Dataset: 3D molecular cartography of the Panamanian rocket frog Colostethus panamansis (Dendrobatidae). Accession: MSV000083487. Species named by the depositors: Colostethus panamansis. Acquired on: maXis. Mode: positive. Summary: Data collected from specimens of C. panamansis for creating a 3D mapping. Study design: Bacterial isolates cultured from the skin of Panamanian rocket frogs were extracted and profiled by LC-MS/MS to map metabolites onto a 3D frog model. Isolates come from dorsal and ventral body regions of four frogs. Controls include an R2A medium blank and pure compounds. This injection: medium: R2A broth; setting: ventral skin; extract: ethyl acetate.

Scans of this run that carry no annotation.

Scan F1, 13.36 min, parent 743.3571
685.434:1000; 686.439:357; 687.443:157; 311.302:67; 179.067:64; 685.333:48; 158.094:46; 258.807:45; 251.139:39; 681.317:39; 683.506:37; 521.455:36; 430.024:35; 312.173:35; 351.177:35; 227.020:34; 412.268:34; 703.470:34; 534.164:34; 355.125:33; 425.737:33; 171.069:32

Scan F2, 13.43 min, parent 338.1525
291.203:1000; 293.185:689; 212.129:521; 165.129:471; 189.087:471; 336.230:466; 277.136:412; 277.110:382; 292.226:382; 177.094:370; 278.249:357; 336.344:353; 253.160:340; 133.102:328; 95.070:323; 248.083:294; 162.148:282; 119.081:277; 175.097:277

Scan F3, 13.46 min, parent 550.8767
117.093:1000; 227.201:990; 173.155:979; 233.174:901; 231.192:808; 115.111:729; 311.224:661; 408.307:641; 193.079:609; 369.259:604; 228.202:599; 505.335:589; 183.059:578; 513.346:521; 374.151:495; 251.041:490; 278.145:490; 173.075:484; 331.198:484; 209.071:479; 289.135:479; 491.358:469

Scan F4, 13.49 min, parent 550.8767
173.151:1000; 227.200:570; 174.156:276; 371.240:268; 229.047:252; 388.280:244; 117.093:231; 548.583:231; 161.142:206; 251.131:202; 228.201:191; 99.080:186; 183.214:176; 370.267:176; 124.046:175; 389.242:175; 387.268:170; 191.023:167; 175.135:164; 137.056:161; 297.190:157; 420.170:156

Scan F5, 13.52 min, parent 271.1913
225.158:1000; 168.102:313; 207.148:288; 226.146:232; 140.109:214; 167.117:128; 126.089:125; 224.126:69; 227.146:61; 169.106:60; 169.084:55; 98.055:43; 208.153:37; 228.150:32; 225.112:26; 237.186:24; 210.110:23; 124.110:23; 138.096:22; 152.079:21; 95.092:20; 147.079:20

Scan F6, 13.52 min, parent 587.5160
585.441:1000; 572.638:734; 277.093:630; 138.050:626; 295.213:611; 225.079:562; 471.435:537; 267.136:517; 175.106:512; 182.196:507; 193.074:498; 211.098:493; 200.855:483; 415.298:483; 412.331:478; 532.181:458; 249.101:448; 418.363:443; 295.118:433; 520.332:433; 146.054:428; 197.073:428

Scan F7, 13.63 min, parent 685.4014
359.027:1000; 167.053:740; 429.087:709; 239.092:586; 225.043:435; 430.090:377; 299.064:335; 361.026:274; 357.064:258; 360.030:227; 355.071:190; 431.084:190; 341.019:173; 343.014:167; 285.005:166; 342.023:159; 181.087:157; 303.024:154; 295.107:153; 300.060:153; 149.047:135; 281.054:135

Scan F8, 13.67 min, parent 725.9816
175.134:1000; 233.171:684; 117.092:637; 685.438:456; 186.124:278; 400.761:269; 485.227:223; 215.145:208; 161.104:199; 447.295:187; 179.145:185; 176.138:182; 445.281:182; 369.178:175; 167.073:169; 575.309:169; 723.544:167; 405.176:162; 351.143:155; 723.459:155; 206.152:154; 665.512:152

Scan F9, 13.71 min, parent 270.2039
225.158:1000; 168.101:439; 226.142:222; 140.107:212; 207.149:196; 167.117:148; 98.061:117; 169.084:106; 179.116:76; 112.078:64; 126.089:57; 150.089:52; 227.158:47; 122.098:47; 169.106:47; 208.149:38; 139.075:36; 225.122:33; 112.113:32; 100.074:30; 167.062:26; 225.086:26

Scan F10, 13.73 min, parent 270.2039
225.160:1000; 168.102:431; 167.116:278; 226.142:247; 140.107:162; 208.151:123; 207.148:109; 169.086:104; 141.108:84; 98.061:80; 112.076:73; 179.117:65; 224.122:65; 227.168:50; 126.091:47; 167.069:47; 96.080:35; 196.132:34; 123.082:32; 169.212:31; 125.095:29; 189.118:28

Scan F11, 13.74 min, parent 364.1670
307.156:1000; 95.052:646; 356.389:555; 165.010:480; 194.091:463; 306.069:463; 193.065:457; 143.020:440; 275.161:389

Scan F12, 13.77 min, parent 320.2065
184.059:1000; 138.054:490; 302.216:172; 166.046:162; 152.070:158; 195.079:125; 300.192:114; 178.084:108; 194.079:98; 159.168:89; 112.073:77; 140.071:76; 218.116:69; 318.204:69; 175.126:68; 290.212:61; 219.174:57; 231.067:56; 220.102:54; 301.199:54; 261.073:53; 205.134:52

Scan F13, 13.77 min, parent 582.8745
429.288:1000; 115.112:752; 173.154:650; 243.181:597; 313.193:548; 485.345:548; 445.319:492; 369.269:451; 117.125:414; 389.235:411; 340.183:406; 579.452:406; 403.255:358; 538.996:353; 427.285:345; 183.187:341; 453.285:341; 528.517:337; 151.112:333; 216.159:325; 266.136:325; 169.096:317

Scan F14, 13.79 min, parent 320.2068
184.060:1000; 138.056:193; 194.075:140; 166.047:121; 152.071:117; 300.197:116; 185.069:97; 98.062:94; 160.086:92; 167.047:90; 130.048:82; 99.063:81; 178.076:81; 112.075:81; 223.174:80; 261.070:79; 140.069:76; 303.207:69; 121.101:66; 248.222:64; 219.089:63; 190.125:61

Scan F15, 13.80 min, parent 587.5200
585.465:1000; 181.083:953; 197.081:924; 99.078:690; 399.196:638; 295.166:602; 133.097:585; 207.060:561; 365.198:550; 338.226:526; 193.090:497; 284.120:491; 243.101:479; 153.044:474; 203.024:468; 259.050:468; 175.104:456; 255.095:456; 138.050:450; 123.037:421; 391.214:415; 439.241:415

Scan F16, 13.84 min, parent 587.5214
197.076:1000; 472.437:784; 101.070:670; 584.276:588; 337.159:567; 317.212:526; 583.898:521; 359.118:500; 242.283:490; 167.107:485; 136.046:474; 490.433:474; 259.097:464; 296.142:454; 217.000:449; 487.286:444; 179.067:433; 249.109:428; 123.040:423; 347.176:423; 123.085:397; 481.289:397

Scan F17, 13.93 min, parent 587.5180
471.428:1000; 355.133:959; 585.445:959; 361.194:834; 526.146:738; 303.189:703; 387.237:676; 101.071:669; 176.060:641; 211.088:641; 569.988:641; 124.091:634; 197.077:607; 558.013:607; 217.104:579; 191.122:566; 541.412:566; 205.146:545; 377.243:545; 505.218:524; 175.014:503; 568.967:503

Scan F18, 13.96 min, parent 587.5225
585.435:1000; 101.071:868; 531.358:533; 301.111:471; 315.283:471; 193.123:462; 518.358:449; 197.115:440; 265.100:440; 138.102:427; 217.039:427; 185.096:414; 299.104:414; 203.043:409; 123.035:401; 369.191:392; 511.373:374; 469.197:370; 198.180:366; 227.096:361; 457.396:361; 373.228:348

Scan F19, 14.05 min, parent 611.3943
147.005:1000; 193.085:982; 115.110:905; 338.165:857; 364.178:726; 158.959:666; 215.088:625; 233.149:625; 339.173:625; 200.763:607; 198.867:571; 473.131:559; 452.368:553; 289.231:548; 153.057:536; 255.156:536; 216.920:530; 301.119:512; 251.031:500; 423.099:500; 588.388:500; 321.247:494

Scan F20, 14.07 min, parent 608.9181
364.181:1000; 216.929:779; 115.110:721; 338.161:676; 158.963:615; 173.150:557; 371.242:466; 265.098:450; 348.039:427; 287.144:416; 587.528:412; 214.993:408; 417.048:389; 327.146:382; 290.237:374; 479.221:370; 601.719:370; 159.123:366; 101.071:355; 421.217:351; 173.016:344; 319.993:340

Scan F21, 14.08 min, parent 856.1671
357.062:1000; 355.071:863; 300.063:770; 372.099:647; 285.007:600; 301.061:598; 359.025:595; 373.099:589; 299.061:540; 431.081:537; 358.065:483; 371.101:457; 429.090:392; 364.184:386; 359.059:361; 447.118:355; 167.056:326; 286.024:322; 303.028:320; 225.048:309; 356.075:307; 223.063:253

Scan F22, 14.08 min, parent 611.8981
338.168:1000; 173.151:914; 355.069:911; 251.035:849; 364.190:674; 226.945:502; 121.060:457; 208.888:433; 216.920:416; 176.065:406; 339.170:399; 556.384:392; 184.969:371; 185.150:357; 269.095:351; 326.991:340; 601.426:340; 295.153:337; 103.012:333; 329.338:333; 493.101:333; 181.077:323

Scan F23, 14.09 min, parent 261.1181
245.145:1000; 185.051:825; 164.100:811; 153.067:692; 220.124:671; 243.149:644; 109.089:608; 259.191:587; 206.127:559; 217.136:559; 259.158:475; 223.117:468

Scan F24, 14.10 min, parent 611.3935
338.163:1000; 173.159:905; 226.956:867; 185.136:772; 123.041:743; 218.919:743; 231.193:724; 364.182:709; 329.336:700; 293.136:567; 110.075:562; 217.110:538; 146.998:519; 175.033:510; 255.170:510; 544.384:505; 351.119:500; 183.064:486; 552.964:481; 139.103:471; 339.175:467; 132.993:462

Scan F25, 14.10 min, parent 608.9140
173.153:1000; 216.923:760; 364.182:572; 338.173:495; 115.109:483; 117.092:436; 367.204:397; 218.924:318; 565.566:285; 123.046:256; 158.964:245; 226.953:240; 369.265:234; 231.199:223; 607.285:221; 206.897:209; 429.295:209; 251.029:205; 311.213:191; 337.140:191; 202.025:187; 528.966:187

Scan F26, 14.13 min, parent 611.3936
366.201:1000; 226.951:732; 216.922:677; 173.153:615; 426.289:447; 115.111:421; 218.919:421; 208.889:402; 118.093:376; 162.997:366; 101.097:313; 338.176:311; 593.341:311; 158.967:297; 608.731:292; 282.285:287; 364.184:287; 372.250:259; 132.986:256; 301.052:254; 575.572:249; 182.084:234

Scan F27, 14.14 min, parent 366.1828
364.186:1000; 237.112:409; 121.069:354; 229.046:268; 177.076:253; 322.206:250; 351.200:237; 195.099:229; 307.178:224; 236.134:219; 328.232:214; 164.003:208; 219.145:206; 277.154:206; 185.109:193; 305.174:190; 174.049:185; 348.321:185; 349.193:185; 158.953:182; 193.083:177; 221.133:177

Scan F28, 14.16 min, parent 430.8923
158.965:1000; 366.201:835; 364.186:330; 226.953:192; 365.185:96; 158.057:76; 429.290:67; 197.073:66; 307.042:66; 169.099:65; 206.151:65; 364.298:56; 219.171:56; 345.251:56; 384.201:55; 173.084:54; 428.319:54; 429.326:53; 296.116:53; 416.168:52; 159.971:50; 145.028:50

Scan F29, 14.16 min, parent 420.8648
158.965:1000; 226.954:580; 216.920:401; 366.206:358; 218.918:306; 418.338:189; 419.323:140; 366.164:124; 364.185:122; 294.062:120; 365.195:119; 361.210:108; 321.300:92; 321.145:71; 284.092:70; 287.165:65; 147.002:64; 214.985:62; 233.003:61; 354.147:61; 284.999:60; 217.043:59

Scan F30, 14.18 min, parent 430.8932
158.964:1000; 226.950:580; 366.204:456; 364.187:346; 227.967:117; 429.319:92; 237.161:75; 341.189:71; 296.088:71; 279.084:67; 364.148:62; 429.268:62; 428.286:61; 388.070:59; 316.188:58
